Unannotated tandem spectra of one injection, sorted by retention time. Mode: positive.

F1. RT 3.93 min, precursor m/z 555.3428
-----
x=555.342 y=100
x=516.245 y=4
x=517.241 y=2
x=484.253 y=2
-----

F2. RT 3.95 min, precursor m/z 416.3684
-----
x=311.284 y=100
x=132.077 y=88
x=312.286 y=25
x=416.368 y=23
x=114.063 y=9
x=88.045 y=7
x=150.090 y=7
x=133.082 y=6
x=313.294 y=5
x=85.067 y=3
-----

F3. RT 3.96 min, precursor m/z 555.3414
-----
x=555.343 y=100
x=516.243 y=2
x=553.317 y=2
x=483.238 y=2
x=123.091 y=1
-----

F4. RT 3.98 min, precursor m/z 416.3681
-----
x=311.284 y=100
x=132.077 y=87
x=416.367 y=29
x=312.288 y=19
x=114.064 y=8
x=133.079 y=4
x=150.090 y=4
x=88.045 y=3
x=313.290 y=2
x=414.261 y=2
-----

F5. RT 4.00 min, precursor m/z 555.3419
-----
x=555.343 y=100
x=516.251 y=3
x=483.248 y=1
x=355.063 y=1
-----

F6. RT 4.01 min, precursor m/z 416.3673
-----
x=311.284 y=100
x=132.077 y=75
x=416.366 y=24
x=312.288 y=24
x=88.044 y=10
x=150.089 y=8
x=114.063 y=7
x=133.082 y=6
x=283.256 y=2
-----

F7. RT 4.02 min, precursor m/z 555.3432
-----
x=555.341 y=100
x=516.242 y=4
x=484.251 y=3
x=121.073 y=2
x=485.256 y=1
-----

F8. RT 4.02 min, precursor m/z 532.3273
-----
x=311.284 y=100
x=532.327 y=19
x=312.286 y=15
x=243.160 y=13
x=336.222 y=7
x=408.340 y=6
x=195.086 y=5
x=123.055 y=4
-----

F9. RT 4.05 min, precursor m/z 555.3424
-----
x=555.344 y=100
x=355.060 y=8
x=320.149 y=5
-----

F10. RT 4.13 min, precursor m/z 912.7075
-----
x=912.704 y=100
x=430.381 y=6
x=262.129 y=6
x=503.303 y=6
x=616.387 y=5
x=672.523 y=3
-----

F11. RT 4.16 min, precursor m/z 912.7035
-----
x=912.704 y=100
x=262.128 y=6
x=510.403 y=5
x=104.081 y=5
x=616.392 y=4
x=503.312 y=4
x=617.401 y=3
-----

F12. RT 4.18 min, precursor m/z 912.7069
-----
x=912.706 y=100
x=616.389 y=9
x=510.393 y=8
x=262.127 y=7
x=104.079 y=7
x=376.202 y=4
x=503.315 y=3
-----

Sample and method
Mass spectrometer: impact HD
Run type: pooled QC
Dataset: Moorena bouillonii extracts
